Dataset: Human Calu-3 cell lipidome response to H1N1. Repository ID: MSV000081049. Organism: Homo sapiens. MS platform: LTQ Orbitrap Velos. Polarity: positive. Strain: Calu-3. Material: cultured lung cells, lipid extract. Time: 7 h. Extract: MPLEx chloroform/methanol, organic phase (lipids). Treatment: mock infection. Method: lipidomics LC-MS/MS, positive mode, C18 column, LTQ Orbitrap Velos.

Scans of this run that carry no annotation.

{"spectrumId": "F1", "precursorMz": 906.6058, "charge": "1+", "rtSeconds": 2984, "ms2": [[183.944, 10], [308.162, 6], [428.425, 7], [429.094, 8], [477.479, 7], [502.381, 7], [504.294, 7], [506.451, 7], [538.273, 5], [546.466, 8], [551.034, 6], [555.498, 8], [559.359, 5], [577.493, 5], [627.654, 6], [636.651, 12], [675.620, 9], [701.917, 5], [712.197, 5], [721.731, 7], [723.675, 6], [744.523, 15], [774.319, 8], [804.589, 8], [820.492, 7], [840.820, 5], [846.759, 57], [847.700, 100], [848.656, 41], [849.578, 11], [850.636, 8], [860.985, 7], [870.952, 8], [871.680, 5], [888.623, 40], [889.625, 10]]}

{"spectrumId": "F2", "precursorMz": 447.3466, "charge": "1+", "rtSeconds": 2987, "ms2": [[99.063, 12], [141.069, 50], [148.974, 4], [287.870, 3], [289.138, 100], [307.134, 34], [431.024, 3]]}

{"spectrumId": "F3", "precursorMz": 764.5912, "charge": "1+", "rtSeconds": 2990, "ms2": [[95.086, 5], [121.101, 4], [135.117, 3], [184.073, 100], [337.273, 5], [339.289, 13], [623.501, 21], [666.458, 27]]}

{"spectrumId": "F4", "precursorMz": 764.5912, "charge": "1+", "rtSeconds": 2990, "ms2": [[183.978, 5], [579.584, 8], [623.559, 100], [666.523, 17], [706.563, 72]]}

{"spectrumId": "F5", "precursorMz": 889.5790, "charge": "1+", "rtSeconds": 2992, "ms2": [[283.099, 100], [283.949, 34], [285.065, 21], [544.226, 9], [565.282, 12], [588.307, 8], [604.109, 4], [605.947, 15], [607.640, 30], [628.802, 10], [629.796, 35], [633.356, 8], [645.592, 7], [647.852, 30], [661.517, 20], [701.790, 11], [795.719, 6], [804.621, 14], [811.773, 22], [816.823, 5], [825.694, 18], [832.177, 8], [843.203, 5], [845.982, 11], [846.821, 12], [847.459, 6], [871.863, 15], [872.753, 12]]}

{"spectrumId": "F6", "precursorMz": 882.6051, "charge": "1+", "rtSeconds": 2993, "ms2": [[184.131, 87], [269.260, 34], [360.188, 8], [417.271, 15], [492.349, 12], [589.459, 24], [600.149, 25], [618.772, 35], [627.712, 27], [670.046, 17], [690.736, 24], [699.367, 62], [728.707, 14], [784.521, 22], [795.658, 100], [820.003, 24], [822.712, 33], [823.324, 33], [824.119, 19], [838.634, 28], [864.666, 57]]}

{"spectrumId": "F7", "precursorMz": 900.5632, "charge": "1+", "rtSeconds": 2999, "ms2": [[119.999, 4], [127.843, 5], [153.043, 4], [179.172, 4], [184.073, 100], [197.797, 4], [261.045, 4], [283.018, 62], [284.021, 16], [485.172, 4], [563.647, 4], [646.016, 4], [692.485, 4], [715.470, 10], [764.370, 4], [787.699, 4]]}

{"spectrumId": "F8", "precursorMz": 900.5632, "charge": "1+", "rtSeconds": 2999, "ms2": [[282.990, 82], [284.003, 7], [423.185, 4], [429.166, 4], [599.514, 5], [617.675, 25], [618.577, 31], [624.326, 3], [635.513, 15], [640.524, 100], [669.200, 4], [707.620, 6], [715.564, 25], [717.670, 4], [757.461, 6], [813.605, 7], [816.514, 5], [841.756, 10], [842.793, 6], [843.477, 4], [881.649, 9], [882.625, 40], [883.729, 5], [890.461, 9]]}

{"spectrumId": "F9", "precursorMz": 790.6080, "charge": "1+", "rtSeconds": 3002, "ms2": [[183.986, 100], [450.306, 6], [478.257, 5], [486.388, 6], [506.395, 5], [550.373, 5], [555.399, 6], [591.648, 6], [606.679, 4], [607.523, 3], [627.480, 6], [649.491, 16], [654.680, 5], [692.550, 29], [706.607, 3], [730.611, 4], [731.600, 27], [747.661, 3], [772.490, 37]]}

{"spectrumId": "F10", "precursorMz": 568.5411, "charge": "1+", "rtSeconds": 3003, "ms2": [[184.980, 2], [220.157, 6], [315.280, 2], [384.193, 5], [428.125, 62], [463.087, 3], [494.430, 3], [509.237, 3], [510.789, 2], [513.404, 18], [527.438, 3], [544.420, 3], [550.473, 15], [551.521, 15], [559.694, 4], [568.543, 100]]}

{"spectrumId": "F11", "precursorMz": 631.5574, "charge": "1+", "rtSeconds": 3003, "ms2": [[265.257, 8], [271.244, 4], [272.273, 6], [273.252, 4], [293.199, 7], [321.286, 3], [341.294, 57], [342.281, 100], [343.277, 57], [349.386, 7], [613.510, 3]]}

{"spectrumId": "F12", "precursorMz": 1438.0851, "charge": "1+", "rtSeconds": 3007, "ms2": [[706.545, 93], [720.685, 14], [732.606, 100], [746.614, 14], [889.714, 6], [915.691, 7], [1379.129, 4]]}

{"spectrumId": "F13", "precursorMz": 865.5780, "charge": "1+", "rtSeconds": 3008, "ms2": [[184.095, 46], [270.114, 8], [285.015, 9], [311.369, 53], [320.084, 8], [398.121, 7], [430.112, 21], [453.380, 12], [464.416, 13], [483.817, 37], [500.494, 29], [522.537, 20], [559.385, 12], [572.740, 21], [585.477, 23], [602.499, 19], [606.028, 34], [606.819, 12], [626.368, 14], [648.542, 36], [670.527, 39], [673.406, 18], [698.368, 33], [702.414, 22], [711.598, 25], [754.139, 22], [806.984, 25], [807.743, 52], [830.679, 20], [835.289, 11], [848.594, 100]]}

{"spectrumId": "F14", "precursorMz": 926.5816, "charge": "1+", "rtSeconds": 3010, "ms2": [[100.964, 6], [104.014, 6], [184.073, 100], [206.783, 5], [206.788, 5], [267.768, 6], [283.018, 18], [316.689, 6], [341.293, 7], [383.198, 11], [403.781, 5], [491.833, 5], [493.930, 7], [529.404, 6], [581.363, 10], [588.665, 6], [623.170, 7], [744.952, 6], [881.731, 7]]}

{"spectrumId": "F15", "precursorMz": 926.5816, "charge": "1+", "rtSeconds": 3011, "ms2": [[282.984, 12], [382.081, 3], [383.311, 10], [438.065, 4], [531.379, 3], [557.441, 6], [558.290, 4], [569.238, 5], [581.326, 6], [588.832, 5], [592.510, 6], [605.563, 4], [642.216, 12], [644.791, 3], [665.271, 5], [666.532, 87], [667.475, 13], [668.596, 5], [695.563, 3], [718.593, 3], [732.557, 100], [733.195, 5], [742.734, 4], [746.808, 4], [767.700, 6], [809.739, 3], [829.044, 4], [841.365, 6], [850.804, 3], [868.518, 7], [882.778, 4], [883.644, 7], [890.662, 4], [908.750, 37], [913.386, 3], [917.810, 4]]}

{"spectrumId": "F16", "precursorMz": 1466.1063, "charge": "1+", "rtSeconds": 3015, "ms2": [[732.680, 91], [733.629, 100], [734.591, 20], [746.631, 14], [747.648, 16], [748.729, 3], [915.717, 4], [916.676, 7], [1406.118, 4]]}

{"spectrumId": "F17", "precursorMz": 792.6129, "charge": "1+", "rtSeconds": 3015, "ms2": [[146.982, 17], [184.073, 100], [185.077, 5], [587.503, 9], [609.484, 15], [733.472, 3]]}

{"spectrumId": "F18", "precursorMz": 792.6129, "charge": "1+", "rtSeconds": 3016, "ms2": [[184.008, 20], [607.714, 9], [609.605, 18], [651.591, 14], [694.535, 7], [733.481, 100], [734.637, 4], [774.655, 6]]}

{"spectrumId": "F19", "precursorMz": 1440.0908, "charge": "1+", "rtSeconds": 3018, "ms2": [[705.828, 5], [706.646, 66], [707.627, 82], [708.612, 22], [720.598, 11], [721.646, 12], [722.688, 3], [732.640, 76], [733.632, 100], [734.622, 30], [746.620, 11], [747.631, 15], [748.726, 3], [889.710, 4], [890.672, 7], [915.688, 7], [916.704, 13], [917.696, 10], [1380.096, 6], [1381.095, 4]]}

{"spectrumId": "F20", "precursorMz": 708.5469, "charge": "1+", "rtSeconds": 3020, "ms2": [[184.073, 100], [185.077, 27], [186.078, 13]]}

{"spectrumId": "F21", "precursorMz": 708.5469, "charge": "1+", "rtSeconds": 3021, "ms2": [[184.002, 100], [184.987, 35], [185.989, 18]]}

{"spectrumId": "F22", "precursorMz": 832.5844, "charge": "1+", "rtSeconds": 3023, "ms2": [[184.029, 100], [649.487, 6], [745.743, 7], [772.635, 7], [773.694, 10], [814.437, 3]]}

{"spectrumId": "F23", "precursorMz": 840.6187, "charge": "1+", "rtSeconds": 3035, "ms2": [[183.981, 32], [396.691, 4], [419.723, 9], [461.350, 6], [464.259, 5], [488.448, 5], [503.383, 5], [556.444, 9], [558.529, 7], [572.336, 10], [575.405, 7], [612.542, 6], [617.712, 5], [650.502, 4], [655.215, 25], [655.831, 21], [657.463, 31], [677.439, 7], [699.727, 41], [710.529, 8], [730.335, 4], [742.744, 22], [755.525, 54], [756.738, 5], [767.529, 7], [781.512, 66], [782.590, 16], [794.584, 8], [795.810, 6], [796.657, 5], [798.879, 6], [804.812, 9], [808.405, 8], [811.482, 4], [822.675, 100], [823.693, 14]]}

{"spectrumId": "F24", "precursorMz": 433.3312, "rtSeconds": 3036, "ms2": [[144.191, 17], [191.207, 24], [274.266, 9], [275.175, 19], [323.015, 38], [400.204, 100]]}

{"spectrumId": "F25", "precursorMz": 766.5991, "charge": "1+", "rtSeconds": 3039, "ms2": [[183.997, 100], [185.036, 4], [525.404, 4], [583.540, 6], [625.659, 11], [668.538, 25], [707.587, 33], [748.761, 5]]}

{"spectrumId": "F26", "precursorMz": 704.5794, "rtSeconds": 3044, "ms2": [[184.110, 100], [185.114, 17], [228.148, 4], [347.416, 4], [422.420, 4], [510.147, 3], [579.485, 5], [580.688, 11], [687.965, 3]]}

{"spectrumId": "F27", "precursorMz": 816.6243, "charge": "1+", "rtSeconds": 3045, "ms2": [[183.993, 100], [184.958, 4], [536.385, 3], [633.521, 11], [675.845, 4], [718.526, 20], [728.655, 4], [756.687, 3], [757.542, 32], [760.620, 7], [798.611, 22]]}

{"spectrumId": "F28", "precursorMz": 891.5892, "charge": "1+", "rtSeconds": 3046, "ms2": [[267.945, 21], [292.040, 23], [309.998, 11], [311.847, 8], [341.397, 10], [423.375, 25], [478.346, 10], [485.095, 8], [498.269, 19], [501.365, 8], [508.441, 13], [527.468, 11], [567.303, 11], [575.355, 21], [590.522, 9], [607.473, 17], [630.524, 9], [631.630, 17], [655.371, 16], [691.623, 14], [706.869, 11], [755.738, 21], [779.948, 8], [793.604, 76], [806.199, 9], [809.608, 14], [811.848, 12], [829.846, 12], [831.638, 35], [832.757, 10], [833.682, 9], [847.702, 14], [852.385, 8], [861.791, 14], [873.735, 100], [883.131, 17]]}

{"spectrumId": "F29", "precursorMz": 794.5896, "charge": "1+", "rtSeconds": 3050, "ms2": [[184.075, 41], [490.425, 4], [567.205, 3], [611.360, 100], [612.402, 24], [636.459, 5], [653.535, 6], [685.436, 4], [734.811, 4], [735.471, 38], [736.454, 3], [794.578, 15]]}

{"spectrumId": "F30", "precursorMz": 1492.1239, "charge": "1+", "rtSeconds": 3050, "ms2": [[732.630, 82], [733.625, 88], [734.621, 17], [746.614, 12], [747.615, 13], [758.655, 83], [759.645, 100], [760.634, 27], [772.625, 13], [773.638, 13], [774.626, 3], [915.671, 5], [916.642, 5], [941.625, 4], [942.672, 6], [1432.087, 7], [1433.110, 4]]}

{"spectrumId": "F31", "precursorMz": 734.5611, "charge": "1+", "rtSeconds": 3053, "ms2": [[183.979, 100], [184.977, 27], [185.976, 12], [350.211, 4], [482.383, 7]]}

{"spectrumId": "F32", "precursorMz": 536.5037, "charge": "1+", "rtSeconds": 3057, "ms2": [[115.062, 5], [149.045, 65], [167.055, 15], [188.844, 7], [239.236, 12], [242.243, 6], [262.252, 27], [280.261, 10], [281.051, 75], [282.049, 10], [299.062, 100], [300.063, 13], [316.926, 6], [317.345, 6], [344.975, 25], [359.028, 17], [415.034, 32], [416.044, 8]]}

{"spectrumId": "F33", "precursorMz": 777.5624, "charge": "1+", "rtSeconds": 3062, "ms2": [[172.964, 23], [184.018, 40], [211.090, 23], [309.696, 16], [395.400, 28], [507.407, 12], [529.443, 58], [594.556, 47], [721.670, 34], [764.003, 14], [775.190, 100]]}

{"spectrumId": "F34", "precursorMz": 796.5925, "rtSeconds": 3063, "ms2": [[183.973, 24], [613.530, 53], [737.599, 100], [779.670, 5]]}

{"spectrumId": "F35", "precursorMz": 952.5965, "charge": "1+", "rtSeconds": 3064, "ms2": [[262.279, 7], [283.887, 8], [357.442, 6], [369.290, 6], [371.236, 6], [383.467, 10], [409.411, 14], [446.234, 8], [474.440, 7], [577.265, 11], [610.759, 7], [613.305, 13], [668.286, 12], [691.980, 14], [692.707, 100], [693.623, 17], [696.647, 12], [697.336, 15], [698.309, 6], [710.508, 17], [713.301, 5], [758.718, 78], [767.638, 10], [773.604, 13], [807.306, 15], [809.602, 8], [881.514, 17], [892.717, 8], [893.736, 7], [908.441, 9], [910.551, 9], [915.639, 21], [934.763, 52], [935.389, 7], [936.005, 7], [943.363, 27]]}

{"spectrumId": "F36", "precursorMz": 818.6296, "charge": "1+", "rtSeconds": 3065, "ms2": [[184.053, 76], [185.152, 6], [370.367, 3], [463.284, 3], [506.675, 3], [518.297, 6], [532.563, 5], [537.545, 4], [550.357, 4], [552.542, 6], [581.202, 6], [605.676, 4], [633.608, 57], [635.552, 27], [663.246, 5], [667.365, 5], [673.572, 3], [677.653, 9], [720.540, 14], [730.480, 5], [744.674, 4], [758.948, 29], [759.629, 100], [760.573, 17], [763.636, 5], [772.788, 4], [775.167, 6], [780.628, 8], [800.650, 42], [801.654, 17]]}

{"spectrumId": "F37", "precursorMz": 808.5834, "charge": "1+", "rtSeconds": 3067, "ms2": [[184.025, 100], [529.026, 7], [552.304, 5], [628.854, 3], [721.636, 3], [749.695, 13], [791.779, 4]]}

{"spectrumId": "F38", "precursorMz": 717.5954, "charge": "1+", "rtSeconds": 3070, "ms2": [[184.097, 100], [185.205, 17], [309.270, 16], [324.383, 6], [377.761, 9], [451.067, 23], [472.391, 6], [503.966, 12], [535.569, 19], [672.349, 11], [675.855, 14], [689.590, 8], [696.668, 14], [700.876, 8]]}

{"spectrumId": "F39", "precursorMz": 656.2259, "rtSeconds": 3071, "ms2": [[203.109, 6], [236.989, 12], [269.233, 4], [311.087, 6], [341.330, 4], [369.309, 84], [370.310, 14], [371.283, 6], [607.160, 100], [607.935, 5]]}

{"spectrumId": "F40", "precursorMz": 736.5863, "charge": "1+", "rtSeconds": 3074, "ms2": [[183.985, 100], [184.990, 10], [186.096, 9], [482.448, 7], [483.499, 4], [677.609, 5], [718.628, 46]]}
